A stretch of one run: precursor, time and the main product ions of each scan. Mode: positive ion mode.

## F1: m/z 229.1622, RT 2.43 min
70.072/280,72.087/152,84.087/72,86.103/999,110.076/82,114.108/37,116.076/834,120.084/33,130.102/72,138.099/40,
147.119/36,158.097/70,175.125/64

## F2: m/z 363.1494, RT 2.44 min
69.015/20,84.050/18,86.041/112,86.102/63,110.076/49,111.060/42,113.075/42,120.091/18,121.069/17,121.105/18,
129.105/32,130.059/17,130.090/28,132.049/27,132.084/19,140.075/24,144.087/25,148.045/23,150.060/45,167.111/38,
176.073/52,184.110/23,185.096/23,205.099/17,219.079/23,231.078/32,232.112/32,233.102/31,260.106/258,261.110/58,
276.103/41,278.117/418,279.118/50,304.096/999,305.097/121,346.120/16

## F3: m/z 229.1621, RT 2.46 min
69.073/33,70.072/380,71.075/37,72.088/49,84.087/62,86.102/901,87.106/55,110.075/66,116.076/999,130.072/39,
133.081/36,134.067/31,175.127/48

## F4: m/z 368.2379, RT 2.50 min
83.066/28,84.086/51,86.102/24,93.051/49,95.067/32,110.076/999,111.077/33,120.086/190,129.110/31,130.092/62,
136.082/67,138.071/64,144.086/164,145.089/33,156.082/59,157.088/33,162.062/35,164.122/491,165.127/32,178.135/34,
184.079/30,188.073/34,191.116/33,192.118/41,201.130/24,203.072/26,206.110/26,209.143/619,210.145/53,217.095/25,
221.132/36,223.158/51,230.086/29,237.137/162,332.204/23,368.234/37

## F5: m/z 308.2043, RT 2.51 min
70.070/37,72.086/32,84.087/112,86.104/61,100.081/173,101.084/73,110.076/151,120.086/177,121.032/57,129.107/130,
130.052/32,130.093/42,130.109/34,136.082/69,137.112/691,138.116/65,146.083/39,147.088/58,147.116/37,156.080/73,
157.077/29,163.125/32,166.089/33,206.100/29,220.185/75,221.169/283,222.201/46,249.100/31,262.196/114,264.210/462,
265.214/41,266.124/31,266.190/203,267.192/29,290.190/30,308.201/999

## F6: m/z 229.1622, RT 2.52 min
69.077/53,70.072/328,71.075/31,72.087/52,84.086/156,85.092/21,86.102/579,87.106/42,91.060/33,103.061/31,
105.051/26,110.077/72,116.076/999,117.079/56,118.047/19,118.079/19,119.051/27,120.086/46,121.071/47,123.050/85,
129.108/56,130.092/85,136.086/25,138.100/20,142.127/29,147.117/40,149.063/41,163.081/28,175.124/29,185.072/22,
187.147/31

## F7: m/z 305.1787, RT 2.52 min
72.087/69,74.066/58,82.070/55,84.050/53,84.085/94,86.102/236,100.081/999,101.080/61,104.057/34,110.076/209,
120.085/80,125.065/32,127.092/38,128.076/51,129.106/69,130.093/68,132.106/159,136.081/35,137.112/169,144.084/33,
145.102/220,146.087/347,156.079/117,169.139/83,176.085/40,185.167/27,187.148/43,221.103/31,221.169/62,241.161/28,
245.138/28,249.099/38,259.170/78,264.211/108,266.191/62,267.111/29

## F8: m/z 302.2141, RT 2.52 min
70.072/96,72.087/300,74.065/134,82.071/96,84.087/182,85.034/57,86.102/999,100.081/859,101.079/88,102.097/168,
110.069/93,111.060/58,120.086/58,123.121/68,127.093/96,128.111/75,129.107/133,130.091/54,132.107/155,136.080/44,
145.103/284,146.086/225,147.115/77,156.079/51,157.135/45,162.058/52,169.141/88,173.096/48,185.168/267,187.112/42,
189.130/56,197.134/69,203.142/161,215.142/60,233.151/43,259.167/49

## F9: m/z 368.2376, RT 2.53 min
83.066/27,84.051/28,84.086/69,95.054/24,110.076/999,111.078/76,116.075/24,120.086/107,128.076/23,129.108/26,
130.092/62,136.080/38,138.071/80,144.086/148,147.115/31,155.088/25,156.079/27,157.065/51,162.061/20,164.068/24,
164.123/414,165.125/53,166.092/23,173.095/19,178.137/54,189.092/22,192.114/47,209.143/529,210.144/60,217.104/21,
221.131/27,223.154/20,237.139/120,238.140/25,251.153/26,255.155/35

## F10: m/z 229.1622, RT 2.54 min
69.076/79,70.072/337,72.087/321,74.068/28,84.086/195,85.089/22,86.103/821,91.061/26,98.063/16,107.054/16,
110.077/50,110.103/19,116.076/999,117.078/58,120.087/43,121.073/21,123.051/50,126.134/16,129.104/27,130.090/107,
132.109/27,135.085/15,141.109/28,142.128/22,147.118/76,149.065/58,150.067/26,156.087/15,160.080/18,163.082/48,
175.122/19,185.073/24,187.146/46,189.117/17

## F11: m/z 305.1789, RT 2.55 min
72.088/40,74.067/65,82.071/72,84.087/76,86.102/98,100.081/999,101.083/74,110.076/228,112.118/39,116.076/30,
120.086/34,128.077/40,129.107/45,130.090/40,132.107/152,136.083/42,137.112/211,145.101/185,146.086/378,147.116/32,
156.080/105,158.105/36,158.123/30,169.139/38,173.097/36,213.165/43,215.142/41,220.183/30,221.168/85,233.155/41,
241.157/41,259.169/79,262.193/35,264.211/131,266.131/32,266.190/70

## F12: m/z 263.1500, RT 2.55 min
69.077/64,70.072/61,84.050/79,84.086/184,86.101/459,95.067/41,103.060/75,110.076/116,115.059/59,116.075/75,
120.087/101,129.109/69,130.068/161,131.012/56,132.086/145,133.035/54,136.083/64,137.064/126,142.070/254,143.072/76,
144.085/279,145.085/53,146.064/118,150.063/93,154.070/46,156.073/44,159.096/324,160.081/87,170.064/999,171.069/54,
172.079/43,188.075/387,189.075/40,209.097/49,222.127/42,245.092/42

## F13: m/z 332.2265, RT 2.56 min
70.067/64,72.088/133,74.066/107,84.051/264,84.087/216,86.102/999,102.060/751,103.064/63,110.076/270,112.082/116,
116.075/95,127.091/89,128.076/88,129.110/140,130.056/118,130.091/628,132.106/412,136.079/156,138.059/95,144.087/62,
147.118/66,155.086/401,156.084/122,157.103/185,159.095/171,162.061/112,173.097/743,175.112/276,185.170/284,187.113/187,
197.132/459,199.190/81,201.092/112,215.144/124,233.154/117,243.133/119

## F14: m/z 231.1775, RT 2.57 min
67.059/21,69.076/42,70.072/469,71.077/29,72.087/976,73.088/50,74.066/23,84.087/197,85.090/23,86.102/799,
87.107/67,91.060/41,110.077/59,114.059/21,116.076/999,117.079/42,119.054/20,120.085/94,121.090/16,124.077/16,
126.131/18,129.106/50,130.091/160,131.094/33,132.106/73,136.082/37,141.108/26,142.113/19,142.129/30,143.127/21,
147.116/59,148.093/17,169.138/22,185.077/38,187.148/76

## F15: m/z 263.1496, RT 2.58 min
70.070/93,72.090/47,84.050/99,84.087/170,86.102/792,104.060/60,110.076/175,115.059/85,117.062/48,118.070/69,
120.085/191,130.068/126,132.086/390,133.039/53,136.082/84,137.065/147,141.058/57,142.069/354,143.078/94,144.086/364,
145.087/72,146.066/102,150.062/98,154.069/89,158.066/76,158.092/72,159.096/318,160.079/63,160.098/61,161.116/56,
170.065/999,171.069/115,172.081/59,188.074/324,203.086/70,222.126/86

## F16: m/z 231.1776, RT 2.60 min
70.072/446,71.075/15,72.087/999,73.091/53,74.066/33,84.087/146,86.102/730,87.106/40,91.061/16,110.075/15,
116.076/970,117.078/77,120.085/31,121.077/17,123.047/13,126.133/17,129.108/19,130.091/61,132.106/93,136.081/16,
141.109/22,142.130/26,147.118/34,185.076/13,187.149/23

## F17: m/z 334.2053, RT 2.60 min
72.087/58,74.067/203,84.050/151,84.087/71,86.102/425,102.060/375,110.075/85,112.081/177,120.086/70,123.049/64,
128.075/82,129.108/93,130.091/999,131.093/90,132.107/321,136.081/82,140.074/45,147.119/47,155.088/123,157.103/122,
158.123/45,159.097/90,173.096/335,174.100/73,175.089/63,175.112/346,185.097/61,185.172/53,187.148/76,197.133/162,
201.091/47,203.108/91,215.143/48,233.152/145,243.138/69,272.165/83

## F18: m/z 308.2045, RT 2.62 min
70.073/8,84.086/33,86.103/34,100.081/8,107.056/8,110.077/29,113.076/9,120.086/11,126.095/9,128.112/16,
129.108/16,130.091/20,136.104/12,137.112/718,138.115/60,149.112/14,150.064/9,150.120/24,163.127/21,164.135/11,
203.160/9,205.174/33,220.185/70,221.169/292,222.172/45,222.199/40,246.199/19,262.194/108,263.197/19,264.210/453,
265.214/69,266.190/232,267.193/40,290.190/31,291.190/8,308.200/999

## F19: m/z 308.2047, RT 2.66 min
72.088/31,84.051/35,84.087/63,86.102/38,95.068/14,100.081/16,110.076/37,113.078/14,114.096/16,128.111/26,
129.107/48,130.091/55,136.081/19,136.103/14,137.078/15,137.112/682,138.115/64,147.116/33,150.119/24,156.080/22,
163.129/22,175.122/18,205.174/40,220.185/100,221.168/286,222.173/47,222.202/43,246.201/35,262.195/144,264.211/487,
265.215/57,266.189/296,267.191/40,290.191/35,306.187/18,308.200/999

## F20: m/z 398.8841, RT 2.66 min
86.102/476,98.065/150,109.081/143,110.073/204,124.044/255,128.075/282,129.106/181,131.086/298,134.064/757,135.098/253,
136.081/360,151.091/240,153.072/242,161.075/151,162.060/172,175.091/170,177.107/364,179.086/339,180.071/220,195.080/797,
203.087/174,209.094/166,221.096/851,222.096/153,236.145/184,239.105/277,257.117/431,267.102/250,271.129/169,285.110/199,
289.142/999,299.125/252,317.139/336,342.170/481,374.196/319,392.208/153

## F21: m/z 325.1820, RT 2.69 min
70.072/119,84.086/163,86.102/561,98.064/105,102.062/102,110.076/416,120.085/344,123.096/136,128.076/104,129.106/177,
130.091/176,132.107/473,134.065/335,136.081/231,137.065/301,143.124/149,144.086/999,145.089/102,147.119/102,151.093/114,
153.070/110,156.080/139,162.058/177,166.092/149,177.106/188,179.083/108,180.070/118,189.128/125,194.083/171,195.081/137,
203.086/117,213.127/145,221.097/282,257.117/112,282.183/312,289.139/130

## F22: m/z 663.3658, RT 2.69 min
131.087/54,132.108/58,134.064/52,151.092/82,159.081/87,160.100/55,168.106/62,177.106/211,180.071/88,195.081/244,
209.133/93,213.129/47,221.096/261,236.144/95,239.107/121,245.153/51,257.117/151,267.100/258,285.111/103,289.143/736,
290.151/118,294.181/63,299.127/164,317.137/257,318.136/47,332.186/57,342.169/557,343.174/140,374.194/701,375.197/162,
433.235/72,532.263/44,578.306/126,588.290/54,631.330/105,663.358/999

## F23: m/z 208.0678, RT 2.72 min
92.055/11,106.071/12,116.055/87,134.065/149,135.068/11,144.049/210,145.054/11,148.044/54,162.060/999,163.063/61

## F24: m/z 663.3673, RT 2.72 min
98.066/98,136.084/77,150.083/210,151.089/160,162.059/140,173.095/113,177.107/225,195.079/141,208.065/176,213.125/84,
221.096/273,239.106/93,245.152/95,257.120/136,264.022/75,267.103/204,282.033/242,285.111/99,289.142/708,290.146/117,
299.127/141,317.137/194,332.185/84,342.171/532,343.171/143,356.188/77,362.087/177,374.193/757,375.196/111,453.063/397,
454.064/151,471.070/132,578.302/127,631.336/112,660.378/106,663.357/999

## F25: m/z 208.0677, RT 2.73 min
89.045/14,92.055/22,106.071/13,107.054/11,116.055/129,117.059/10,134.065/171,135.068/12,144.049/254,145.053/19,
148.044/82,162.060/999,163.063/63

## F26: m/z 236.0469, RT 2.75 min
84.087/38,86.102/31,92.056/30,103.060/41,110.077/36,116.054/163,117.058/42,120.084/29,130.089/27,132.084/27,
133.055/41,134.064/200,134.103/32,136.078/43,144.050/255,145.054/38,148.042/70,161.053/24,162.060/999,163.062/108,
174.026/34,180.069/29,190.054/53,190.125/39,192.037/74,202.021/110,205.992/40,208.010/56,210.047/86,217.996/63,
220.033/94,224.020/27,226.028/48,227.052/29,228.057/71,233.987/54

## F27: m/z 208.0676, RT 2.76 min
89.044/15,92.055/25,106.070/16,107.054/13,116.055/140,117.059/11,134.065/176,135.068/11,144.049/275,145.053/19,
148.044/85,162.060/999,163.063/62

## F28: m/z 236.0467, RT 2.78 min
84.087/57,86.102/36,103.059/31,106.070/39,110.074/35,116.055/93,117.059/48,120.086/67,130.094/25,133.057/23,
134.065/173,136.077/21,144.048/196,146.068/23,148.044/101,155.077/23,162.060/999,163.064/108,174.030/25,190.055/27,
192.038/33,193.040/38,200.010/26,202.024/50,204.027/23,205.996/32,208.008/56,208.036/39,208.066/47,210.048/83,
217.990/42,220.031/96,226.026/39,228.055/54,233.986/29

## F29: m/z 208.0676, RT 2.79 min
89.045/14,92.055/25,106.071/16,107.055/12,116.055/142,117.058/12,134.065/181,135.069/11,144.049/278,145.053/18,
148.044/86,162.060/999,163.063/64

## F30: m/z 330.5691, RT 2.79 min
70.072/15,84.087/30,86.102/17,116.056/17,130.091/28,134.064/27,144.049/38,148.044/16,162.060/999,163.063/114,
174.028/26,190.054/58,192.038/38,200.005/12,202.022/58,208.064/34,210.048/74,220.032/103,228.057/57,229.157/24,
236.028/36,238.042/139,239.044/15,246.011/59,254.038/64,256.053/150,257.057/12,264.022/157,265.024/13,268.195/36,
282.031/386,283.036/39,284.035/12,300.042/69

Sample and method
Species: Mus musculus
Mass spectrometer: impact
Sample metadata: latitude and longitude as deposited: 32.84 N, 117.26 W; infection phase: post; time: day 64 post-infection; method: LC-MS C18 positive ESI, maXis Impact; treatment: Trypanosoma cruzi infection (CL+Luc); health: Chagas disease (infected); material: feces; extract: 50% methanol
Tags: Chagas, fecal, Trypanosoma cruzi
